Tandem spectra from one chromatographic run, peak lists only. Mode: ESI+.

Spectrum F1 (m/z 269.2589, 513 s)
(135.004,35); (142.059,46); (149.065,56); (156.053,34); (175.126,45);
(183.095,49); (184.883,32); (186.131,9); (190.085,34); (192.944,5);
(210.227,30); (213.116,34); (224.947,55); (269.260,100)

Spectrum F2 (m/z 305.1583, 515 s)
(107.086,27); (140.846,4); (164.908,35); (192.146,50); (207.128,21);
(220.868,23); (234.901,23); (235.145,10); (238.084,52); (240.137,4);
(263.107,42); (264.272,35); (267.153,24); (275.804,24); (281.900,31);
(289.105,40); (303.107,40); (303.152,49); (303.281,22); (303.329,54);
(305.158,100)

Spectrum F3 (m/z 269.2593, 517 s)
(172.093,17); (181.064,34); (186.112,35); (197.097,29); (202.997,24);
(218.823,18); (223.126,34); (229.147,16); (230.099,24); (238.228,3);
(250.154,25); (253.166,18); (254.126,32); (267.163,32); (269.259,100)

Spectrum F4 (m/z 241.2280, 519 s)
(78.880,2); (90.980,19); (125.131,13); (169.184,2); (174.015,15);
(175.951,11); (183.213,13); (184.891,24); (198.225,16); (200.132,16);
(226.183,17); (239.097,11); (241.229,100)

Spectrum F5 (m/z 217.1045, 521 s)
(80.945,35); (90.974,40); (157.080,23); (177.131,20); (200.117,27);
(217.105,100)

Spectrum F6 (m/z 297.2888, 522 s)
(80.947,28); (90.972,16); (137.135,22); (153.074,27); (184.888,19);
(186.003,24); (195.067,16); (196.966,21); (197.150,25); (200.903,15);
(204.111,21); (214.980,21); (219.207,24); (226.949,13); (240.171,7);
(250.736,3); (251.170,16); (252.876,24); (257.256,22); (280.212,20);
(297.292,100)

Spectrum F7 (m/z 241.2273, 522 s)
(98.991,23); (99.115,30); (100.111,25); (167.172,16); (182.092,25);
(183.054,23); (197.164,38); (224.115,32); (241.228,100)

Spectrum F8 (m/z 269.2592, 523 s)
(98.069,30); (100.050,24); (132.985,28); (153.168,23); (172.795,39);
(186.118,18); (226.144,26); (226.258,39); (227.255,22); (241.263,12);
(241.748,12); (253.179,36); (253.236,41); (269.259,100)

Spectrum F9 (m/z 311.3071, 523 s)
(94.065,33); (97.101,22); (98.985,28); (106.948,25); (107.965,27);
(113.068,41); (121.098,35); (125.131,22); (130.126,41); (168.138,26);
(174.062,30); (181.198,22); (184.888,22); (212.105,28); (229.114,32);
(238.118,26); (239.140,41); (244.141,27); (254.161,28); (295.137,26);
(309.297,32); (311.306,100)

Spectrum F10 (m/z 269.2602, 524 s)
(87.047,10); (135.002,20); (142.057,28); (186.119,44); (186.183,14);
(194.087,34); (196.011,3); (200.958,24); (202.989,38); (209.925,3);
(226.247,26); (227.163,22); (227.919,6); (228.102,20); (233.961,3);
(238.158,36); (251.185,9); (267.154,31); (269.262,100)

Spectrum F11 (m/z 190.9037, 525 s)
(165.939,9); (190.906,100)

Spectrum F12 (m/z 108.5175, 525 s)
(95.809,100)

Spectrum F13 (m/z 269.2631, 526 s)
(97.102,21); (103.032,16); (109.105,17); (139.111,30); (155.063,22);
(159.072,18); (172.099,18); (186.119,13); (194.079,13); (197.107,20);
(239.234,14); (251.145,20); (253.228,22); (269.261,100)

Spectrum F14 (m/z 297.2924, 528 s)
(83.089,19); (90.973,27); (123.116,19); (125.134,16); (135.111,32);
(151.014,33); (158.140,33); (165.162,8); (171.149,21); (175.810,28);
(176.187,15); (183.056,27); (184.891,33); (226.113,24); (226.960,28);
(228.115,14); (228.896,13); (253.156,26); (255.162,42); (274.260,29);
(295.283,19); (297.294,100)

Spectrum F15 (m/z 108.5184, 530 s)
(79.672,100)

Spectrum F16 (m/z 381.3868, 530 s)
(85.103,28); (95.089,21); (109.130,27); (113.131,24); (144.117,22);
(145.107,32); (148.080,19); (169.015,24); (171.146,18); (184.895,23);
(208.919,23); (236.240,27); (241.241,22); (243.943,18); (296.097,23);
(306.905,19); (320.344,58); (338.344,26); (364.325,23); (365.327,18);
(379.368,17); (381.390,100)

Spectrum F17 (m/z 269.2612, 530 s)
(125.078,11); (133.083,8); (135.007,17); (157.060,22); (169.134,13);
(172.094,18); (173.108,15); (184.077,23); (186.111,15); (186.133,24);
(188.126,12); (197.066,15); (208.885,13); (211.149,18); (212.153,17);
(226.251,12); (227.260,17); (229.107,25); (240.100,15); (240.152,21);
(254.096,17); (269.263,100)

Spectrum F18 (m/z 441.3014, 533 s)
(123.114,22); (132.980,27); (162.998,22); (171.006,36); (177.122,20);
(203.140,26); (224.079,22); (252.094,26); (275.876,30); (293.870,24);
(306.898,20); (321.312,20); (338.336,23); (338.361,25); (350.336,23);
(373.696,27); (377.326,26); (390.708,30); (399.310,30); (410.382,21);
(438.423,29); (441.306,100)

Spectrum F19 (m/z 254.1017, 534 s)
(82.944,21); (117.960,16); (140.041,15); (172.100,100); (172.164,8);
(174.082,20); (184.892,18); (184.916,9); (186.116,15); (186.855,4);
(194.079,20); (202.880,2); (212.077,15); (213.124,25); (214.118,17);
(217.084,26); (240.765,2)

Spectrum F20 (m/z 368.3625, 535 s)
(85.103,48); (97.104,38); (111.078,35); (137.134,36); (138.130,36);
(149.144,38); (156.179,35); (183.123,34); (185.163,39); (188.934,34);
(191.001,49); (199.968,55); (210.185,42); (282.824,39); (299.958,44);
(307.166,34); (308.223,42); (320.290,39); (324.181,48); (334.328,37);
(366.361,36); (368.368,100)

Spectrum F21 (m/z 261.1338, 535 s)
(80.949,8); (107.961,10); (150.887,1); (155.112,1); (162.077,1);
(174.993,10); (177.069,9); (183.094,10); (184.096,9); (184.895,11);
(195.100,3); (244.189,6); (245.153,5); (247.009,5); (261.133,100)

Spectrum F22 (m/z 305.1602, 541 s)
(129.108,14); (138.909,14); (143.957,1); (163.109,8); (170.021,9);
(179.003,11); (181.914,7); (191.006,9); (219.115,9); (221.071,13);
(238.076,16); (249.138,13); (257.987,8); (259.115,7); (262.892,11);
(278.899,10); (282.984,8); (291.034,5); (301.164,4); (303.172,7);
(303.200,8); (305.160,100)

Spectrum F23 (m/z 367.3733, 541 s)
(89.990,20); (90.975,17); (95.079,21); (113.137,24); (132.991,52);
(175.151,18); (198.867,17); (225.074,18); (226.948,15); (232.047,17);
(241.237,17); (255.117,16); (284.299,31); (285.289,17); (301.074,16);
(306.277,21); (320.262,17); (322.357,20); (344.352,24); (350.347,28);
(365.366,22); (367.373,100)

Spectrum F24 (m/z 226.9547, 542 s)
(90.978,97); (93.083,16); (98.103,30); (99.967,19); (114.091,33);
(118.964,20); (119.979,19); (124.091,26); (143.966,15); (145.958,17);
(158.965,100); (161.970,17); (165.840,18); (170.086,15); (179.984,23);
(182.889,16); (185.081,16); (185.978,16); (191.140,17); (209.155,20);
(211.117,18); (226.957,19)

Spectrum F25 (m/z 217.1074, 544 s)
(80.949,25); (82.945,28); (90.971,22); (151.947,18); (157.069,8);
(158.063,21); (162.097,14); (190.243,12); (194.024,12); (217.107,100)

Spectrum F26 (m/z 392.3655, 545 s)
(90.979,62); (151.100,56); (156.119,52); (159.087,51); (178.158,55);
(183.217,64); (194.181,54); (225.023,48); (226.948,100); (256.962,52);
(264.070,49); (277.135,45); (285.834,48); (349.356,97); (350.361,57);
(356.165,47); (359.188,62); (365.322,48); (375.335,87); (379.797,53);
(390.228,75); (392.368,82)

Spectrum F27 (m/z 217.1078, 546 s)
(80.945,20); (82.943,11); (90.976,20); (116.057,12); (134.087,12);
(155.868,1); (156.087,13); (158.966,17); (161.076,12); (162.102,9);
(167.164,1); (174.111,5); (175.109,10); (190.097,9); (199.113,8);
(217.107,100)

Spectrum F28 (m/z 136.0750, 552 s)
(95.073,35); (136.075,100)

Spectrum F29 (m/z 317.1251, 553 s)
(80.946,57); (129.065,36); (148.983,36); (151.077,33); (181.089,18);
(184.897,43); (188.906,46); (190.915,36); (213.118,70); (216.925,44);
(230.958,5); (240.280,5); (244.186,39); (246.137,31); (255.107,53);
(256.109,39); (269.878,40); (272.179,100); (274.177,34); (277.214,50);
(301.060,30)

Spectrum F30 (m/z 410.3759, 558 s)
(111.117,18); (150.135,9); (166.093,9); (221.174,11); (223.198,10);
(226.953,35); (238.226,10); (243.949,16); (250.177,11); (260.945,8);
(316.270,8); (333.328,11); (338.348,9); (339.339,11); (341.046,10);
(348.324,21); (362.337,9); (367.404,8); (371.171,9); (376.321,13);
(404.986,13); (410.376,100)

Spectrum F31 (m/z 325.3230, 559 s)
(90.976,21); (95.088,11); (98.983,10); (118.061,8); (125.129,9);
(141.162,8); (156.049,8); (156.141,8); (158.961,8); (168.147,8);
(174.026,13); (239.889,8); (261.896,10); (265.279,12); (270.764,8);
(280.301,8); (281.269,9); (281.314,11); (282.325,20); (292.181,8);
(295.295,9); (325.324,100)

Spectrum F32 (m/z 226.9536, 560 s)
(90.975,60); (101.113,18); (114.092,13); (119.977,15); (139.991,11);
(158.966,100); (159.109,7); (161.968,16); (162.079,11); (173.031,10);
(173.102,13); (176.976,14); (184.989,13); (225.198,13)

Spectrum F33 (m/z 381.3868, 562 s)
(90.977,24); (101.073,22); (117.093,24); (133.085,21); (135.120,44);
(158.961,22); (212.978,21); (219.948,25); (247.117,20); (251.232,25);
(258.165,21); (303.301,24); (312.716,21); (320.289,24); (323.124,23);
(337.327,21); (338.346,36); (341.196,24); (379.211,20); (379.291,23);
(379.364,25); (381.386,100)

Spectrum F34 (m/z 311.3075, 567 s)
(89.056,21); (97.099,18); (100.076,25); (106.951,17); (125.138,17);
(147.115,12); (174.940,19); (175.943,20); (184.889,24); (186.096,13);
(226.160,14); (226.947,12); (238.213,15); (239.150,17); (242.006,18);
(243.942,12); (267.151,27); (267.251,15); (268.296,13); (309.214,14);
(309.284,21); (311.305,100)

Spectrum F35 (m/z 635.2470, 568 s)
(171.137,26); (175.032,36); (180.068,29); (202.898,28); (226.946,49);
(294.878,25); (362.930,47); (414.285,30); (419.151,53); (422.205,25);
(430.921,46); (462.171,26); (477.215,26); (505.244,31); (563.376,28);
(564.239,30); (577.350,26); (599.899,31); (632.474,32); (632.594,30);
(633.428,57); (635.255,100)

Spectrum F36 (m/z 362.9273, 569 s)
(90.976,34); (141.106,12); (152.105,13); (158.963,88); (159.972,12);
(160.972,14); (172.137,23); (204.152,22); (205.142,16); (214.128,20);
(216.924,19); (223.100,14); (226.954,100); (228.050,20); (228.901,12);
(297.088,14); (306.145,18); (307.241,13); (346.679,15); (361.151,71);
(361.213,14); (361.323,21)

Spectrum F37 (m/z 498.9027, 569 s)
(90.975,91); (136.961,78); (158.963,80); (167.042,85); (178.880,70);
(197.031,76); (226.951,70); (232.897,82); (242.845,91); (257.245,76);
(270.113,81); (279.818,99); (338.345,72); (386.262,96); (427.837,76);
(432.066,72); (455.328,84); (455.358,81); (473.113,82); (496.390,100);
(497.228,70); (497.400,81)

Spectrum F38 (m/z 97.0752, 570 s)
(81.076,28); (97.075,100)

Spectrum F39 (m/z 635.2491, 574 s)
(168.092,20); (200.954,25); (219.170,16); (226.949,39); (294.097,20);
(357.132,17); (370.901,17); (371.913,16); (408.152,19); (430.908,20);
(432.360,18); (436.778,15); (455.188,17); (470.988,15); (497.879,16);
(502.767,20); (551.229,16); (564.220,15); (577.216,15); (632.354,17);
(633.427,22); (635.251,100)

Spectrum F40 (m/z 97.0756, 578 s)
(80.504,21); (97.076,100)

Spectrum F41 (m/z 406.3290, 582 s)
(107.967,23); (135.004,29); (152.039,25); (202.046,26); (202.991,22);
(203.028,24); (218.917,24); (221.174,34); (226.958,24); (235.093,22);
(250.178,36); (273.959,23); (315.174,24); (339.131,24); (340.105,28);
(360.326,38); (361.352,33); (362.343,29); (365.396,24); (391.350,24);
(392.346,24); (406.328,100)

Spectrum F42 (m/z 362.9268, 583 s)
(90.978,64); (109.108,31); (158.965,35); (159.088,33); (167.042,25);
(196.127,43); (204.137,26); (206.899,38); (219.173,32); (224.074,23);
(226.951,100); (238.132,28); (238.934,32); (239.211,26); (255.249,32);
(280.290,28); (304.293,28); (318.320,26); (319.157,25); (346.330,29);
(361.145,56); (361.232,23)

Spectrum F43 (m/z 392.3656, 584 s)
(90.974,20); (97.105,21); (109.104,30); (138.126,20); (141.164,21);
(150.128,24); (175.003,23); (178.165,23); (206.188,21); (226.961,24);
(245.127,17); (254.234,22); (257.015,23); (266.286,23); (270.190,19);
(271.244,17); (318.086,21); (349.241,19); (350.357,48); (352.327,20);
(376.342,22); (392.366,100)

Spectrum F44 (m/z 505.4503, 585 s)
(95.084,53); (124.083,57); (127.149,59); (149.021,49); (161.015,58);
(162.996,100); (163.952,54); (183.168,49); (184.886,88); (216.923,62);
(224.081,68); (229.918,84); (265.193,52); (269.045,60); (342.018,68);
(373.228,53); (376.041,49); (380.814,49); (404.388,71); (428.194,51);
(439.815,48); (503.323,55)

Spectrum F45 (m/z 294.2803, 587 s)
(90.975,67); (91.977,14); (105.884,25); (115.090,17); (158.963,100);
(159.967,18); (165.163,13); (167.049,16); (172.085,27); (197.209,19);
(226.952,74); (226.997,15); (229.048,14); (234.192,19); (238.111,14);
(257.056,13); (258.058,17); (265.246,15); (266.258,14); (281.139,16);
(292.255,14); (294.279,85)

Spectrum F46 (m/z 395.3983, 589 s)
(90.973,54); (123.115,90); (135.005,64); (164.140,42); (175.958,50);
(182.152,34); (234.061,43); (239.226,48); (250.160,41); (264.249,39);
(288.146,43); (317.323,49); (322.250,42); (326.868,37); (326.969,40);
(327.163,43); (348.323,57); (378.145,37); (379.314,56); (393.372,39);
(393.396,61); (395.399,100)

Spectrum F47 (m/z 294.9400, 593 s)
(90.975,100); (97.111,14); (98.918,15); (137.130,18); (154.129,25);
(154.156,14); (158.964,62); (165.928,16); (173.122,20); (182.189,17);
(182.898,16); (194.155,18); (226.919,17); (226.949,90); (237.115,15);
(243.017,15); (263.122,17); (265.252,15); (266.124,15); (280.261,24);
(293.176,15); (293.258,15)

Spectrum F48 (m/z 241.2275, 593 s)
(125.973,8); (127.169,3); (134.086,10); (146.070,10); (148.025,6);
(158.990,8); (163.888,1); (174.937,6); (175.034,4); (181.066,6);
(182.085,4); (198.229,2); (198.952,7); (201.131,11); (211.089,9);
(223.152,10); (225.200,8); (241.229,100)

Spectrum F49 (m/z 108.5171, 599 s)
(86.005,22); (87.004,18); (88.003,23); (96.013,19); (97.028,19);
(98.012,100); (99.050,7); (106.033,23)

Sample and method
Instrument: maXis
Run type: blank
Method: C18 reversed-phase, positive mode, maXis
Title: Skin of the Hadza - C18-LC-MS/MS Positive Polarity
Tags: food, honey, plants, environment
